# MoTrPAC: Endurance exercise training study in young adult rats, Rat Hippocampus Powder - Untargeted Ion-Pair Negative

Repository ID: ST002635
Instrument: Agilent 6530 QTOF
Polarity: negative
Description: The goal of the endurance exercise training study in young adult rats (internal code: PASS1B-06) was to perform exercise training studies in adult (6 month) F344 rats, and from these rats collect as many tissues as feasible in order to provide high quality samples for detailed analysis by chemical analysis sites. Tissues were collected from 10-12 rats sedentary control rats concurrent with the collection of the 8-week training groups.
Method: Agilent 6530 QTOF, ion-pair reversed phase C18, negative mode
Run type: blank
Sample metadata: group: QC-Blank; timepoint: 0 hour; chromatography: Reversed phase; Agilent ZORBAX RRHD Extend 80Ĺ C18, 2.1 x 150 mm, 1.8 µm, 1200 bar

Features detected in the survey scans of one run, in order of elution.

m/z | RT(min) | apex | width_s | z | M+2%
709.873 | 3.95 | 6.7e2 | 11 | - | -
670.865 | 3.96 | 9.0e2 | 7 | - | -
816.924 | 3.96 | 7.5e2 | 17 | - | -
590.866 | 3.96 | 6.7e2 | 9 | - | -
518.950 | 3.98 | 1.0e3 | 34 | - | -
299.007 | 4.00 | 1.4e3 | 30 | - | -
632.882 | 4.00 | 8.3e2 | 9 | - | -
553.941 | 4.00 | 6.9e2 | 6 | - | -
689.901 | 4.00 | 6.5e2 | 9 | - | -
581.859 | 4.00 | 5.4e2 | 6 | - | -
618.922 | 4.01 | 8.9e2 | 15 | - | -
558.959 | 4.01 | 8.5e2 | 5 | - | -
472.968 | 4.01 | 8.1e2 | 19 | - | -
536.918 | 4.01 | 7.6e2 | 6 | - | -
811.897 | 4.01 | 7.4e2 | 8 | - | -
796.886 | 4.01 | 6.6e2 | 9 | - | -
778.912 | 4.01 | 6.4e2 | 8 | - | -
665.857 | 4.03 | 9.3e2 | 22 | - | -
593.953 | 4.03 | 8.6e2 | 10 | - | -
494.937 | 4.03 | 8.2e2 | 21 | - | -
718.880 | 4.03 | 7.3e2 | 7 | - | -
772.916 | 4.03 | 6.8e2 | 16 | - | -
570.832 | 4.03 | 5.5e2 | 9 | - | -
776.912 | 4.05 | 9.2e2 | 11 | - | -
735.908 | 4.05 | 8.3e2 | 8 | - | -
714.957 | 4.05 | 6.7e2 | 13 | - | -
517.963 | 4.05 | 6.6e2 | 10 | - | -
711.916 | 4.05 | 6.3e2 | 11 | - | -
720.973 | 4.06 | 6.6e2 | 9 | - | -
982.994 | 4.06 | 6.5e2 | 18 | - | -
696.830 | 4.06 | 5.6e2 | 6 | - | -
199.851 | 4.08 | 1.1e3 | 18 | - | -
552.881 | 4.08 | 9.1e2 | 35 | - | -
784.840 | 4.08 | 7.6e2 | 10 | - | -
712.887 | 4.08 | 7.5e2 | 9 | - | -
693.921 | 4.08 | 7.1e2 | 5 | - | -
827.827 | 4.08 | 7.1e2 | 11 | - | -
512.948 | 4.08 | 7.0e2 | 17 | - | -
874.894 | 4.08 | 6.3e2 | 8 | - | -
872.880 | 4.08 | 6.2e2 | 8 | - | -
392.965 | 4.10 | 1.1e3 | 91 | - | -
640.954 | 4.10 | 8.4e2 | 14 | - | -
676.933 | 4.10 | 8.2e2 | 10 | - | -
774.916 | 4.11 | 1.2e3 | 5 | - | -
616.929 | 4.11 | 1.0e3 | 18 | - | -
291.989 | 4.11 | 9.0e2 | 6 | - | -
398.981 | 4.11 | 7.6e2 | 20 | - | -
730.910 | 4.11 | 7.3e2 | 19 | - | -
770.907 | 4.11 | 6.6e2 | 18 | - | -
700.922 | 4.11 | 6.6e2 | 10 | - | -
851.904 | 4.11 | 6.0e2 | 8 | - | -
688.909 | 4.11 | 5.5e2 | 8 | - | -
614.921 | 4.13 | 1.1e3 | 33 | - | -
623.882 | 4.13 | 8.2e2 | 4 | - | -
636.961 | 4.13 | 8.1e2 | 13 | - | -
510.935 | 4.13 | 7.1e2 | 21 | - | -
696.920 | 4.13 | 6.0e2 | 17 | - | -
816.924 | 4.15 | 9.9e2 | 8 | - | -
658.943 | 4.15 | 8.6e2 | 22 | - | -
671.866 | 4.15 | 5.8e2 | 9 | - | -
653.905 | 4.16 | 7.8e2 | 6 | - | -
723.873 | 4.16 | 7.0e2 | 12 | - | -
1122.955 | 4.16 | 7.0e2 | 16 | - | -
966.002 | 4.16 | 6.6e2 | 9 | - | -
765.819 | 4.16 | 6.6e2 | 6 | - | -
636.879 | 4.16 | 6.5e2 | 12 | - | -
747.859 | 4.18 | 1.0e3 | 18 | - | -
608.909 | 4.18 | 9.5e2 | 15 | - | -
655.972 | 4.18 | 8.7e2 | 8 | - | -
630.866 | 4.18 | 8.4e2 | 6 | - | -
574.952 | 4.20 | 1.5e3 | 32 | - | -
732.928 | 4.20 | 1.2e3 | 14 | - | -
694.905 | 4.20 | 8.0e2 | 11 | - | -
634.923 | 4.20 | 7.9e2 | 9 | - | -
774.925 | 4.20 | 7.5e2 | 9 | - | -
530.920 | 4.20 | 7.4e2 | 7 | - | -
669.934 | 4.20 | 6.7e2 | 5 | - | -
796.960 | 4.20 | 6.2e2 | 7 | - | -
642.934 | 4.20 | 5.4e2 | 9 | - | -
463.011 | 4.21 | 1.2e3 | 34 | - | -
492.943 | 4.21 | 1.0e3 | 13 | - | -
698.927 | 4.21 | 9.8e2 | 12 | - | -
893.898 | 4.21 | 7.0e2 | 11 | - | -
571.910 | 4.21 | 6.4e2 | 6 | - | -
827.773 | 4.21 | 6.1e2 | 8 | - | -
626.875 | 4.23 | 8.4e2 | 11 | - | -
554.970 | 4.23 | 8.4e2 | 7 | - | -
700.932 | 4.23 | 7.3e2 | 8 | - | -
672.859 | 4.23 | 7.1e2 | 9 | - | -
596.954 | 4.23 | 6.7e2 | 11 | - | -
794.881 | 4.23 | 6.7e2 | 10 | - | -
751.923 | 4.23 | 6.7e2 | 7 | - | -
680.962 | 4.25 | 1.2e3 | 4 | - | -
810.904 | 4.25 | 5.9e2 | 8 | - | -
347.945 | 4.25 | 5.7e2 | 7 | - | -
771.904 | 4.26 | 8.3e2 | 6 | - | -
689.897 | 4.26 | 7.4e2 | 12 | - | -
553.938 | 4.26 | 7.0e2 | 8 | - | -
572.937 | 4.28 | 7.6e2 | 16 | - | -
632.886 | 4.28 | 6.5e2 | 14 | - | -
